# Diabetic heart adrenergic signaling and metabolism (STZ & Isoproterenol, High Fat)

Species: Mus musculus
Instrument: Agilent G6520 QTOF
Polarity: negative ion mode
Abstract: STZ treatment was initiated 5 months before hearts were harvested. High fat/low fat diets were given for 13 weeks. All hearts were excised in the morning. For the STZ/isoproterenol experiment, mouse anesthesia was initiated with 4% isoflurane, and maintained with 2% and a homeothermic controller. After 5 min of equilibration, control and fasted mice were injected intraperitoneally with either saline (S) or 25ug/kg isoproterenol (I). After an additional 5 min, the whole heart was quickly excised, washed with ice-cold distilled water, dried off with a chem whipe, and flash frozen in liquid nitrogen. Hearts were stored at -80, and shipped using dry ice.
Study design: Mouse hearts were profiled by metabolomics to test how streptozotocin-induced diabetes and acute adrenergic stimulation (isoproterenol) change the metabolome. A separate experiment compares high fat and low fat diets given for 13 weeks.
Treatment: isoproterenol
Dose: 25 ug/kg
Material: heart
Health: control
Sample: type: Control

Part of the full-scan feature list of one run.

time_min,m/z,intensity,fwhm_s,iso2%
15.72,472.230,8.7e2,26,-
15.72,463.251,7.8e2,12,-
15.74,280.225,9.8e2,130,-
15.74,95.957,9.1e2,16,-
15.74,167.031,8.4e2,8,-
15.76,182.050,2.9e3,19,-
15.76,242.070,1.8e3,22,-
15.76,122.972,1.6e3,23,-
15.76,388.116,9.2e2,15,-
15.77,515.267,1.1e3,49,-
15.79,489.260,1.8e3,95,-
15.79,288.055,9.5e2,26,-
15.79,443.113,7.9e2,11,-
15.79,244.048,7.9e2,13,-
15.81,96.964,1.9e3,20,-
15.81,366.001,9.7e2,33,-
15.82,461.256,1.2e3,57,-
15.84,529.268,8.0e2,38,-
15.86,210.917,9.8e2,49,-
15.87,255.064,1.7e3,17,-
15.89,327.009,9.0e2,42,-
15.92,274.043,1.5e3,39,-
15.92,444.224,9.0e2,66,-
15.94,339.021,7.7e2,68,-
15.95,449.268,8.0e2,9,-
15.99,145.052,9.1e2,50,-
16.02,503.256,9.3e2,37,-
16.02,388.113,8.9e2,6,-
16.09,116.953,1.6e3,72,-
16.09,156.933,8.4e2,20,-
16.10,447.256,9.0e2,35,-
16.12,603.940,1.5e3,162,-
16.12,132.930,9.0e2,30,-
16.14,714.142,2.0e3,13,-
16.14,501.246,9.7e2,33,-
16.14,408.268,7.9e2,19,-
16.15,194.899,1.0e3,19,-
16.19,345.072,1.6e3,15,-
16.19,473.265,8.2e2,14,-
16.20,233.913,1.4e3,20,-
16.22,249.024,1.1e3,81,-
16.24,247.030,2.1e3,153,-
16.24,174.947,7.7e2,6,-
16.25,146.037,8.1e2,10,-
16.27,325.012,1.8e3,83,-
16.27,161.985,9.3e2,10,-
16.27,347.075,8.0e2,86,-
16.29,78.954,1.9e3,12,-
16.30,134.887,1.4e3,126,-
16.30,488.261,9.3e2,37,-
16.30,197.958,8.8e2,16,-
16.32,177.959,7.7e2,10,-
16.39,174.945,8.2e2,26,-
16.47,503.252,1.2e3,8,-
16.49,234.912,1.4e3,28,-
16.49,274.041,1.3e3,34,-
16.52,345.075,1.6e3,89,-
16.54,132.928,9.7e2,48,-
16.55,280.224,1.3e3,67,-
16.55,501.249,8.3e2,34,-
16.58,116.951,1.4e3,43,-
16.58,461.256,1.4e3,27,-
16.58,174.950,8.4e2,9,-
16.62,515.265,8.7e2,16,-
16.62,693.949,7.9e2,82,-
16.62,581.348,7.8e2,66,-
16.67,714.142,2.6e3,17,-
16.67,461.252,1.5e3,6,-
16.67,959.937,9.5e2,8,-
16.68,234.911,1.7e3,6,-
16.68,194.901,1.5e3,24,-
16.72,214.907,1.0e3,7,-
16.72,715.144,8.2e2,20,-
16.73,959.953,9.6e2,8,-
16.77,434.279,1.0e3,33,-
16.78,503.258,8.5e2,16,-
16.82,515.265,8.0e2,60,-
16.90,194.897,1.3e3,24,-
16.92,489.260,1.6e3,198,-
16.92,274.040,1.2e3,37,-
16.92,470.241,1.1e3,24,-
16.93,214.907,9.3e2,13,-
16.95,959.944,1.1e3,99,-
16.95,488.266,9.8e2,44,-
17.03,174.949,9.2e2,6,-
17.07,307.064,1.5e3,9,-
17.07,156.934,9.8e2,55,-
17.12,470.238,8.9e2,17,-
17.12,581.347,8.9e2,67,-
17.13,435.266,8.1e2,41,-
17.15,198.944,1.5e3,124,-
17.17,339.019,9.3e2,65,-
17.20,220.877,1.1e3,39,-
17.20,447.257,1.0e3,65,-
17.23,156.938,1.1e3,11,-
17.25,462.256,8.5e2,6,-
17.28,503.260,1.0e3,31,-
17.31,174.947,1.2e3,52,-
17.33,461.257,1.7e3,70,-
17.33,274.040,1.0e3,10,-
17.36,156.937,8.8e2,11,-
17.43,196.892,1.1e3,16,-
17.45,194.899,1.6e3,53,-
17.46,364.874,1.2e3,42,-
17.48,503.254,9.0e2,23,-
17.50,501.251,8.4e2,31,-
17.51,447.253,9.9e2,12,-
17.51,470.239,8.2e2,10,-
17.63,274.041,9.6e2,43,-
17.66,272.872,8.1e2,13,-
17.68,345.078,1.1e3,15,-
17.68,408.266,9.8e2,28,-
17.71,470.238,7.8e2,21,-
17.73,312.891,8.4e2,42,-
17.73,462.249,7.7e2,5,-
17.75,325.010,1.4e3,19,-
17.76,116.950,1.5e3,56,-
17.76,307.068,1.1e3,38,-
17.78,122.962,1.6e3,183,-
17.80,249.024,8.6e2,18,-
17.81,155.939,8.2e2,96,-
17.83,515.263,8.9e2,12,-
17.83,282.239,8.2e2,21,-
17.83,203.059,8.0e2,11,-
17.85,327.010,7.8e2,18,-
17.86,503.258,1.0e3,52,-
17.86,256.225,9.5e2,90,-
17.88,287.900,1.4e3,59,-
17.89,828.964,1.5e3,536,-
17.89,434.282,9.5e2,56,-
17.91,156.935,1.1e3,36,-
17.93,209.925,8.5e2,38,-
17.98,268.890,1.2e3,100,-
17.98,336.887,1.2e3,9,-
18.01,390.238,9.4e2,94,-
18.01,248.962,8.2e2,36,-
18.01,488.265,7.7e2,66,-
18.03,463.255,9.0e2,60,-
18.04,307.070,9.0e2,7,-
18.08,173.949,1.2e3,150,-
18.08,272.874,8.4e2,19,-
18.09,210.921,2.7e3,127,-
18.09,938.971,9.7e2,359,-
18.11,229.073,2.0e3,45,-
18.11,174.945,9.1e2,16,-
18.16,214.905,2.1e3,107,-
18.16,304.051,8.5e2,15,-
18.18,239.023,1.1e3,13,-
18.18,447.258,9.9e2,134,-
18.19,603.940,1.4e3,155,-
18.23,463.019,7.9e2,10,-
18.24,307.067,9.0e2,25,-
18.24,503.262,8.0e2,18,-
18.26,447.047,1.3e3,14,-
18.29,292.879,2.9e3,97,-
18.29,156.937,1.2e3,52,-
18.29,408.265,1.0e3,35,-
18.31,253.038,3.0e3,22,-
18.31,194.899,1.5e3,12,-
18.31,231.087,8.5e2,25,-
18.34,281.033,9.2e2,7,-
18.34,473.260,7.7e2,54,-
18.36,340.045,1.1e3,14,-
18.39,288.897,3.6e3,125,-
18.39,366.872,9.6e2,61,-
18.39,281.037,8.1e2,9,-
18.41,136.929,2.6e3,167,-
18.41,461.255,1.8e3,106,-
18.41,356.019,8.1e2,24,-
18.41,581.345,8.0e2,41,-
18.41,249.025,7.7e2,26,-
18.43,177.025,1.3e3,28,-
18.44,463.254,1.0e3,44,-
18.44,274.043,7.8e2,23,-
18.44,491.243,7.8e2,13,-
18.46,433.279,3.1e3,276,-
18.46,116.949,1.3e3,27,-
18.48,320.063,1.8e3,26,-
18.48,174.946,1.2e3,21,-
18.48,247.033,1.0e3,7,-
18.48,280.225,9.5e2,82,-
18.48,243.090,7.7e2,16,-
18.49,325.010,1.4e3,55,-
18.51,196.895,1.5e3,129,-
18.51,263.099,8.0e2,11,-
18.52,312.893,7.9e2,48,-
18.54,310.890,1.7e3,83,-
18.56,233.914,3.7e3,117,-
18.56,462.257,7.8e2,45,-
18.59,364.875,1.7e3,82,-
18.59,262.995,1.0e3,42,-
18.61,234.912,3.7e3,115,-
18.61,377.121,1.3e3,11,-
18.61,204.902,7.6e2,20,-
18.64,287.899,1.4e3,64,-
18.64,116.952,1.3e3,37,-
18.66,449.273,1.1e3,135,-
18.66,435.266,9.5e2,78,-
18.67,309.091,1.6e3,13,-
18.67,256.225,8.4e2,83,-
18.69,189.049,1.6e3,13,-
18.69,59.010,1.5e3,18,-
18.69,261.064,1.2e3,8,-
18.69,205.061,1.2e3,15,-
18.71,71.010,3.3e3,10,-
18.72,258.910,2.7e3,151,-
18.74,218.057,3.7e3,9,-
18.76,614.118,1.5e3,11,-
18.77,461.252,1.7e3,8,-
18.77,959.944,1.1e3,110,-
18.79,336.884,1.4e3,70,-
18.79,132.023,7.8e2,9,-
18.81,407.265,2.9e3,210,-
18.81,156.022,1.7e3,8,-
18.82,114.013,2.2e3,7,-
18.82,88.036,1.6e3,10,-
18.82,112.039,1.4e3,5,-
18.82,322.033,9.8e2,11,-
18.82,233.061,9.5e2,5,-
18.86,629.109,2.8e3,9,-
18.86,644.006,2.8e3,9,19
18.87,204.041,3.6e3,7,-
18.87,161.037,1.7e3,8,-
18.91,250.992,2.7e3,9,-
18.91,177.031,1.5e3,7,-
18.91,145.045,1.5e3,9,-
18.91,257.912,9.5e2,29,-
18.92,399.084,2.6e3,11,-
18.92,328.968,2.1e3,6,-
18.92,103.034,1.9e3,7,-
18.92,262.994,8.3e2,15,-
18.94,173.073,2.0e3,8,-
18.94,536.048,1.7e3,10,-
18.94,564.043,9.4e2,11,-
18.94,248.961,8.0e2,27,-
18.97,288.029,1.6e3,5,-
18.99,313.956,2.5e3,20,-
18.99,300.036,1.1e3,11,-
18.99,435.265,8.6e2,60,-
19.02,154.986,3.2e3,14,-
19.02,315.954,1.8e3,18,-
19.02,587.010,1.4e3,10,-
19.02,463.261,8.3e2,6,-
19.04,235.981,3.6e3,20,-
19.04,74.019,1.5e3,13,-
19.04,116.952,9.4e2,20,-
19.04,201.105,8.3e2,10,-
19.06,159.003,3.3e3,10,-
19.06,278.026,2.6e3,8,-
19.06,386.954,2.0e3,12,-
19.06,392.928,2.0e3,20,-
19.06,157.003,1.9e3,10,-
19.06,174.964,1.1e3,11,-
19.07,136.977,1.7e3,13,-
19.07,170.961,1.6e3,13,-
19.07,174.959,1.2e3,18,-
19.07,603.944,1.1e3,11,-
19.07,72.989,1.0e3,12,-
19.07,316.954,1.0e3,17,-
19.07,348.015,9.1e2,10,-
19.09,72.013,8.3e2,12,-
19.11,594.042,1.2e3,14,-
19.11,240.990,1.0e3,20,-
19.11,112.044,8.5e2,10,-
19.12,463.252,1.1e3,18,-
19.15,434.281,1.1e3,110,-
19.24,395.072,2.6e3,11,-
19.24,582.041,1.7e3,10,-
19.25,310.889,1.1e3,6,-
19.25,132.023,9.4e2,10,-
19.25,257.914,9.2e2,36,-
19.25,598.014,9.0e2,8,-
19.27,210.923,1.5e3,12,-
19.27,364.875,9.9e2,18,-
19.29,234.912,2.1e3,6,-
19.29,292.879,1.6e3,8,-
19.29,174.947,1.1e3,20,-
19.29,289.079,1.1e3,7,-
19.29,214.907,1.1e3,15,-
19.29,255.076,9.7e2,18,-
19.30,288.900,2.4e3,7,-
19.30,261.025,2.3e3,6,-
19.30,273.026,1.3e3,10,-
19.30,146.037,1.1e3,6,-
19.32,338.052,2.5e3,10,-
19.32,260.016,1.5e3,14,-
19.32,354.044,1.2e3,6,-
19.32,316.964,1.1e3,15,-
19.32,318.972,7.9e2,11,-
19.34,138.971,3.0e3,21,-
19.34,261.029,2.1e3,11,-
19.34,247.043,1.1e3,9,-
19.34,270.945,1.1e3,6,-
19.34,316.959,1.0e3,9,-
19.35,457.052,1.4e3,9,-
19.35,309.087,1.0e3,6,-
19.35,250.958,8.0e2,8,-
19.37,384.956,2.3e3,9,-
19.37,230.951,1.5e3,13,-
19.37,305.033,1.2e3,16,-
19.37,306.975,1.2e3,8,-
19.37,274.972,1.1e3,10,-
19.37,168.976,8.5e2,14,-
19.37,268.907,7.7e2,8,-
19.39,351.039,2.6e3,8,-
19.39,380.959,1.7e3,9,-
19.39,300.036,1.4e3,9,-
19.39,152.986,1.2e3,8,-
19.39,462.927,9.7e2,5,-
19.39,415.026,8.1e2,7,-
19.40,364.988,3.7e3,8,-
19.40,78.954,3.5e3,11,-
19.40,290.929,2.5e3,13,-
19.40,431.019,1.7e3,12,-
19.40,529.083,1.3e3,8,-
19.40,482.900,1.3e3,9,-
19.40,402.973,1.2e3,6,-
19.40,978.117,8.9e2,10,-
19.40,1035.978,8.9e2,8,-
19.40,244.927,8.7e2,14,-
19.40,478.073,7.9e2,9,-
19.42,464.888,1.4e3,10,-
19.42,334.933,1.4e3,12,-
19.42,345.010,1.2e3,6,-
19.44,208.939,2.7e3,7,-
19.45,437.040,2.0e3,7,-
19.45,822.078,1.7e3,12,-
19.45,938.970,8.8e2,19,-
19.45,413.063,8.3e2,14,-
19.47,391.556,2.0e3,12,-
19.47,807.096,1.9e3,10,-
19.47,321.035,1.9e3,9,-
19.49,264.029,1.3e3,9,-
19.49,176.035,8.9e2,47,-
19.49,256.225,8.5e2,7,-
19.50,111.002,2.3e3,8,-
19.50,289.021,2.0e3,12,-
19.50,129.013,1.7e3,10,-
19.52,481.030,1.5e3,12,-
19.52,214.904,1.2e3,13,-
19.54,459.015,1.2e3,5,-
19.54,364.878,9.6e2,4,-
19.54,316.969,8.6e2,9,-
19.54,306.981,8.0e2,8,-
19.55,286.953,2.4e3,6,-
19.55,210.921,2.0e3,10,-
19.55,489.022,9.5e2,5,-
19.55,198.987,9.4e2,9,-
19.57,280.224,8.8e2,82,-
19.59,287.904,9.5e2,7,-
19.60,134.040,1.0e3,8,-
19.60,156.938,8.4e2,8,-
19.62,275.011,9.5e2,8,-
19.62,312.892,9.3e2,10,-
19.62,176.893,7.7e2,8,-
19.64,266.930,2.4e3,7,-
19.64,336.885,1.8e3,49,-
19.64,236.979,1.1e3,26,-
19.65,118.936,3.5e3,9,-
19.65,194.898,2.3e3,47,-
19.65,324.932,2.1e3,9,-
19.65,686.083,1.3e3,10,-
19.65,330.879,1.2e3,7,-
19.65,216.901,1.1e3,7,-
19.67,513.025,1.7e3,11,-
19.67,134.907,1.6e3,9,-
19.67,435.050,1.6e3,24,-
19.67,168.982,7.9e2,13,-
19.70,230.011,2.4e3,19,-
19.70,420.981,2.1e3,7,-
19.70,731.069,2.0e3,7,-
19.70,236.012,2.0e3,11,-
19.70,603.939,1.2e3,58,-
19.70,380.974,9.1e2,6,-
19.70,747.040,8.7e2,7,-
19.72,478.967,3.8e3,8,-
19.72,400.990,3.0e3,9,-
19.72,344.998,2.2e3,10,-
19.72,360.968,1.2e3,11,-
19.72,280.011,1.1e3,10,-
19.72,538.929,9.5e2,7,-
19.74,655.085,3.5e3,12,-
19.74,935.150,1.5e3,8,-
19.74,354.030,1.2e3,12,-
19.74,461.259,1.1e3,6,-
19.74,338.036,1.1e3,13,-
19.74,308.061,7.9e2,19,-
19.75,671.058,3.0e3,13,26
19.75,348.903,1.2e3,12,-
19.75,382.976,1.2e3,9,-
19.77,386.019,2.0e3,16,-
19.77,504.059,1.1e3,11,-
19.77,489.263,8.7e2,18,-
19.77,677.064,8.0e2,10,-
19.79,247.035,1.8e3,25,-
19.79,307.066,1.5e3,20,-
19.79,656.087,1.0e3,13,-
19.79,197.948,8.4e2,22,-
19.79,396.849,8.1e2,39,-
19.79,693.039,7.9e2,13,-
